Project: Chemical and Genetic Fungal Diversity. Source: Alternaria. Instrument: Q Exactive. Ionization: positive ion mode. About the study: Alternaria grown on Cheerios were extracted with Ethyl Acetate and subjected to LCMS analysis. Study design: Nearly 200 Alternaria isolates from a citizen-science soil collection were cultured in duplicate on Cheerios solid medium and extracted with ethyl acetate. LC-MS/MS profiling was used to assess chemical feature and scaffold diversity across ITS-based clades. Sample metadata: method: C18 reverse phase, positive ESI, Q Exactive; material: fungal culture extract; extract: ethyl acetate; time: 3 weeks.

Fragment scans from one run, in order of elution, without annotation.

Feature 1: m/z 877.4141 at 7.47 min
mz,intensity
187.1479,9
232.0940,11
336.0043,10
336.0759,16
364.0710,29
392.0652,79
392.1382,12
393.0679,10
406.0803,11
412.1559,30
421.1402,16
438.1435,79
439.1454,9
440.1890,12
448.1278,90
449.1326,14
465.1309,94
466.1332,12
483.2055,27
605.2296,13
607.2450,20
609.2598,78
610.2629,19
637.2908,24
662.2996,48
663.3029,12
680.3091,100
681.3129,26

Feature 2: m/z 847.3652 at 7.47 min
mz,intensity
175.1480,6
201.1634,12
229.1947,4
322.0598,3
336.0033,14
345.0159,6
350.0552,6
374.0555,4
392.0654,100
393.0681,11
406.0791,4
409.1323,3
424.1278,8
432.0963,17
433.1009,3
434.1132,5
443.0870,4
448.1280,86
449.1323,15
451.1130,4
476.1227,29
477.1251,5
487.1126,5
489.1549,3
593.2322,3
606.2373,12
607.2404,3
650.2620,7

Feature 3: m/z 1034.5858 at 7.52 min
mz,intensity
147.1165,4
189.1270,3
336.0756,6
341.0909,4
364.0707,9
392.1384,4
412.1556,30
413.1599,4
421.1407,10
438.1434,18
440.1879,11
442.2027,8
447.1179,7
448.1269,6
453.1826,5
463.1479,5
465.1305,77
466.1331,8
483.2048,6
485.2217,6
512.2078,5
609.2595,100
610.2626,18
637.2911,29
638.2945,6
662.2994,6
680.3087,93
681.3116,18

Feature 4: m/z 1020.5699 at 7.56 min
mz,intensity
147.1164,3
189.1270,3
322.0602,4
350.0547,6
398.1405,7
407.1258,8
412.1558,20
413.1580,3
424.1278,17
428.1872,6
433.1011,4
434.1114,5
440.1878,7
449.1329,4
451.1151,63
452.1187,7
453.1821,4
465.1315,4
471.2077,4
483.2063,5
498.1920,3
595.2451,100
596.2485,18
623.2754,28
624.2805,5
648.2820,6
666.2943,97
667.2980,19

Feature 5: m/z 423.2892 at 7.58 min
mz,intensity
55.0544,9
57.0700,11
67.0542,9
69.0698,46
81.0697,27
83.0853,25
93.0697,13
95.0853,27
97.1011,8
107.0852,17
109.1010,18
111.0802,11
119.0855,9
121.1008,15
123.1166,15
133.1007,8
135.1165,10
149.1319,9
165.0906,31
173.0956,10
175.0754,8
175.1477,9
189.0908,11
217.1219,21
231.1375,13
268.1809,9
405.2781,22
423.2839,100

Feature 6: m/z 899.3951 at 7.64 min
mz,intensity
364.0706,10
398.1403,11
412.1562,42
413.1602,9
421.1411,12
438.1430,19
440.1880,13
442.2028,11
448.1273,8
453.1840,8
465.1307,86
466.1332,10
470.1977,12
483.2061,9
484.2128,12
485.2208,10
488.2066,8
502.2246,7
609.2598,100
610.2630,21
637.2914,30
638.2949,7
662.2982,6
680.3088,78
681.3117,20
827.4262,9
828.4288,7
899.3860,19

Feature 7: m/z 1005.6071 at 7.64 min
mz,intensity
147.1165,4
175.1476,3
189.1269,3
336.0756,5
341.0912,5
364.0705,9
412.1557,31
413.1598,4
421.1406,10
438.1431,17
440.1877,10
442.2027,8
447.1174,6
448.1268,7
453.1833,4
463.1493,5
465.1305,70
466.1334,9
483.2051,7
485.2219,6
512.2078,5
609.2596,95
610.2629,17
637.2910,27
638.2943,6
662.2987,6
680.3087,100
681.3115,21

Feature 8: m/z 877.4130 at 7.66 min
mz,intensity
100.1120,7
336.0041,9
336.0754,14
364.0706,25
392.0653,59
392.1384,12
406.0802,10
412.1558,25
421.1405,13
435.0835,7
438.1435,69
439.1452,8
440.1890,11
448.1276,76
449.1316,13
462.1422,7
465.1308,79
466.1332,12
483.2055,25
605.2279,11
607.2453,17
609.2597,76
610.2632,17
637.2910,22
662.2990,45
663.3027,12
680.3088,100
681.3120,27

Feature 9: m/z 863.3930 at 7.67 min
mz,intensity
350.0550,18
364.0707,23
378.0495,64
392.0651,48
412.1559,30
424.1279,69
434.1119,100
438.1430,45
440.1888,12
448.1273,47
449.1322,14
451.1149,72
465.1306,52
483.2062,29
591.2128,13
593.2294,20
595.2454,70
596.2481,16
607.2446,13
609.2593,42
623.2747,21
648.2838,49
649.2869,13
662.2993,30
666.2941,94
667.2978,22
680.3089,52
681.3100,14

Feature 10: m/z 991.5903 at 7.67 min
mz,intensity
147.1164,4
187.1475,3
189.1268,3
322.0599,3
350.0547,6
378.1220,3
392.0652,3
398.1401,7
407.1248,8
412.1557,19
424.1278,16
428.1872,5
433.1007,4
434.1113,6
440.1875,6
449.1342,5
451.1148,59
452.1178,7
471.2069,4
483.2060,5
498.1920,4
595.2447,95
596.2479,18
623.2751,26
624.2784,5
648.2830,7
666.2938,100
667.2967,22

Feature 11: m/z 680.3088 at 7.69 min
mz,intensity
147.1166,7
189.1270,6
270.0416,10
288.0522,10
336.0757,10
341.0911,6
364.0708,14
391.0547,7
412.1559,41
413.1604,6
421.1410,14
438.1434,26
440.1879,12
442.2029,12
447.1181,14
448.1271,12
463.1495,6
465.1308,100
466.1338,13
483.2061,9
485.2221,8
512.2084,7
609.2598,94
610.2630,20
637.2915,28
638.2952,6
662.2988,7
680.3090,45

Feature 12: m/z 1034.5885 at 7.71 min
mz,intensity
147.1165,3
187.1478,3
336.0759,4
341.0904,4
364.0706,7
406.0815,3
412.1559,25
421.1406,9
438.1434,16
440.1880,8
442.2027,8
447.1171,5
448.1270,6
453.1829,4
463.1474,4
465.1307,67
466.1339,6
483.2058,7
485.2221,6
512.2085,4
608.2610,3
609.2599,96
610.2630,16
637.2914,29
638.2936,5
662.2996,6
680.3090,100
681.3117,20

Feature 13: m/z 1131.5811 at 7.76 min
mz,intensity
410.1394,14
412.1558,62
412.2805,9
413.1597,7
430.1665,19
440.1876,12
453.1834,8
465.1304,25
483.2063,12
484.2131,68
485.2198,10
501.2164,22
502.2236,47
525.2399,24
607.2437,10
609.2606,15
680.3079,9
697.3111,21
769.3835,23
797.4151,7
823.4308,9
841.4406,49
842.4438,10
869.4715,17
894.4794,9
912.4913,100
913.4941,23
1131.5792,81

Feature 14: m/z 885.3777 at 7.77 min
mz,intensity
147.1164,9
236.0888,11
364.0707,11
398.1412,13
407.1258,10
412.1558,54
421.1401,9
424.1277,22
438.1431,19
440.1881,18
448.1271,12
451.1149,76
452.1171,11
465.1309,64
466.1327,9
483.2058,13
485.2217,9
595.2448,100
596.2473,21
609.2598,76
610.2629,19
623.2750,30
637.2906,21
666.2943,88
667.2976,19
680.3088,76
681.3117,18
885.3707,29

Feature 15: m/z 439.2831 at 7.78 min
mz,intensity
55.0545,11
57.0701,19
69.0698,100
71.0855,9
81.0697,28
83.0854,36
85.0646,15
93.0697,14
95.0853,27
97.0646,37
107.0853,25
109.1010,18
119.0853,11
121.1010,16
123.1165,24
135.1165,12
161.1320,13
163.1476,10
165.0908,25
173.0958,16
243.1376,10
259.1323,16
297.1480,14
319.1945,21
337.2061,20
360.2198,14
393.2776,19
421.2695,31

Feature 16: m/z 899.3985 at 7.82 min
mz,intensity
236.0887,7
364.0707,9
398.1400,13
412.1564,46
413.1606,9
421.1402,13
438.1428,21
440.1888,13
442.2032,10
447.1174,8
448.1259,9
465.1307,88
466.1334,13
470.1971,14
483.2060,10
484.2131,16
485.2207,11
488.2076,9
502.2245,8
609.2598,100
610.2631,25
637.2913,30
638.2945,8
680.3088,86
681.3112,22
827.4267,14
828.4289,9
899.3885,21

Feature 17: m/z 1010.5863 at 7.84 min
mz,intensity
147.1162,4
175.1478,4
336.0758,6
364.0713,8
406.0801,3
412.1560,28
413.1606,4
421.1404,9
438.1432,17
440.1888,9
442.2027,8
447.1170,5
448.1276,6
453.1815,6
462.1444,3
463.1498,5
465.1307,73
466.1331,9
483.2059,8
485.2220,5
512.2079,5
609.2598,100
610.2629,19
637.2911,29
638.2953,6
662.2974,6
680.3090,100
681.3116,20

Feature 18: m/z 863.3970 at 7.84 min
mz,intensity
187.1476,12
350.0551,19
364.0709,20
378.0496,63
392.0650,45
407.1256,12
412.1561,31
424.1279,64
434.1120,99
438.1434,43
440.1903,13
448.1277,52
449.1330,12
451.1151,71
465.1311,49
483.2071,35
593.2298,18
595.2452,72
596.2488,15
607.2451,12
609.2598,39
623.2762,18
648.2842,43
662.2997,29
666.2944,100
667.2968,24
680.3090,55
681.3114,13

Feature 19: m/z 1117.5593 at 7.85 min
mz,intensity
410.1404,12
412.1562,57
412.2803,9
430.1667,20
440.1873,12
451.1141,12
465.1313,15
483.2070,11
484.2132,63
485.2197,9
501.2174,21
502.2238,50
525.2399,26
595.2435,11
596.2505,9
607.2452,9
609.2800,9
697.3110,20
769.3839,20
823.4316,9
827.4299,10
841.4402,49
842.4429,11
869.4722,13
898.4750,17
912.4915,100
913.4949,23
1117.5620,84

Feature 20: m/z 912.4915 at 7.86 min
mz,intensity
270.0416,10
288.0522,11
408.1241,11
410.1400,23
412.1558,89
412.2803,12
413.1599,14
428.1508,11
430.1664,32
440.1873,15
465.1306,14
483.2061,15
484.2130,100
485.2185,21
501.2163,43
502.2236,75
503.2282,13
525.2399,21
596.2532,8
607.2449,10
609.2966,12
679.3013,10
697.3113,19
769.3840,16
841.4410,55
842.4445,21
869.4728,20
912.4911,64

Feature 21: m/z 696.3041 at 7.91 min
mz,intensity
81.0697,3
86.0962,7
95.0853,2
124.9993,3
184.0730,100
268.0258,5
286.0359,2
412.1562,7
435.0836,6
440.1888,2
454.1339,3
463.1141,9
464.1235,4
465.1296,5
481.1264,3
483.2025,3
607.2449,11
608.2487,3
625.2545,12
626.2582,3
635.2753,2
653.2855,4
664.4526,8
678.2888,3
696.3026,10

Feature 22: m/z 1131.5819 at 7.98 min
mz,intensity
410.1395,14
412.1556,71
412.2800,11
413.1595,10
428.1505,8
430.1662,24
440.1873,13
453.1820,9
465.1304,27
483.2058,11
484.2130,75
485.2185,13
501.2160,25
502.2234,51
525.2396,30
607.2440,12
609.2606,18
680.3076,11
697.3113,22
769.3834,22
823.4315,10
841.4402,52
842.4436,13
869.4725,17
894.4805,9
912.4911,100
913.4939,28
1131.5790,82

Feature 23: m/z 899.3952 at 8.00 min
mz,intensity
236.0888,8
336.0758,7
364.0707,11
398.1405,8
412.1562,43
413.1603,8
421.1407,12
438.1431,21
440.1882,14
442.2033,11
447.1172,7
448.1268,8
453.1837,7
465.1307,88
466.1338,11
470.1978,10
483.2054,9
484.2132,12
485.2209,9
488.2084,6
609.2599,100
610.2629,20
637.2914,27
638.2956,7
680.3091,87
681.3121,19
702.2911,6
827.4267,8

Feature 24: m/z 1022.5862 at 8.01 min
mz,intensity
147.1164,3
189.1271,3
322.0597,3
350.0549,6
398.1403,9
407.1256,7
412.1558,18
424.1279,16
428.1865,5
433.1018,5
434.1112,6
440.1878,6
448.1273,3
449.1324,4
451.1151,60
452.1180,6
453.1826,3
471.2079,4
483.2057,4
498.1930,3
594.2472,3
595.2449,96
596.2485,15
623.2755,28
624.2804,4
648.2831,7
666.2941,100
667.2965,16

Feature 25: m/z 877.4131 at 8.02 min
mz,intensity
336.0045,8
336.0756,15
364.0706,25
392.0650,60
392.1385,12
406.0803,10
412.1558,27
420.1375,8
421.1402,14
435.0833,8
438.1433,66
439.1446,9
440.1885,12
447.1128,8
448.1274,79
449.1324,14
465.1306,84
466.1332,11
483.2055,25
605.2297,11
607.2452,17
609.2596,75
610.2625,20
637.2910,22
662.2988,48
663.3025,13
680.3087,100
681.3119,29

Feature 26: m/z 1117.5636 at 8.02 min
mz,intensity
410.1395,15
412.1557,68
412.2809,12
413.1595,10
430.1664,23
440.1874,14
451.1138,13
453.1830,9
465.1305,17
483.2060,11
484.2129,78
485.2175,14
501.2160,24
502.2236,53
525.2397,29
595.2446,13
607.2448,10
609.2910,9
697.3109,21
769.3832,21
827.4288,9
841.4399,48
842.4431,14
869.4723,16
898.4740,17
912.4911,100
913.4938,35
1117.5626,82

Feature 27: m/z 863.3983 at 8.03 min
mz,intensity
350.0547,17
364.0711,22
378.0495,42
378.1201,12
392.0648,63
398.1407,18
407.1260,12
412.1565,20
424.1277,64
434.1118,76
438.1428,38
448.1275,65
449.1315,17
451.1150,77
465.1303,39
469.1914,14
483.2088,17
593.2292,17
595.2451,78
596.2482,19
609.2596,31
623.2758,21
648.2836,50
649.2855,15
662.3005,17
666.2938,100
667.2978,25
680.3086,36

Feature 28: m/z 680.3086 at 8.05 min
mz,intensity
147.1165,7
189.1269,6
270.0417,10
288.0523,11
336.0756,10
341.0910,6
364.0708,16
391.0531,7
406.0803,7
412.1557,42
413.1602,7
421.1408,15
438.1430,25
440.1883,13
442.2030,12
447.1187,15
448.1266,10
465.1307,100
466.1331,13
483.2057,11
485.2217,10
512.2075,7
609.2599,100
610.2628,19
637.2914,31
638.2958,7
662.2982,8
680.3090,52

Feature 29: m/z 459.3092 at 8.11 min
mz,intensity
57.0701,11
69.0698,53
81.0697,23
83.0854,20
93.0697,14
95.0854,23
107.0853,16
109.0282,9
109.1011,15
121.1009,14
123.1166,11
125.1323,13
127.0751,8
135.1166,12
145.1010,7
147.1166,11
149.1322,48
161.1322,11
163.1476,10
191.1062,21
198.1122,8
219.2105,10
245.1529,9
250.1067,9
315.2310,100
316.2344,14
333.2415,11
459.3051,65

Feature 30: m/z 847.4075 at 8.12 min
mz,intensity
86.0962,7
184.0730,10
286.0612,6
311.0438,11
322.0600,18
336.0031,13
350.0549,24
378.0497,17
378.1229,11
381.1090,5
391.0843,7
392.0654,91
393.0682,10
406.1235,8
424.1281,88
425.1308,11
434.1123,46
435.1174,8
438.1430,10
448.1279,100
449.1313,14
451.1149,28
462.1425,6
485.1849,14
593.2293,29
594.2341,8
607.2430,7
650.2996,13
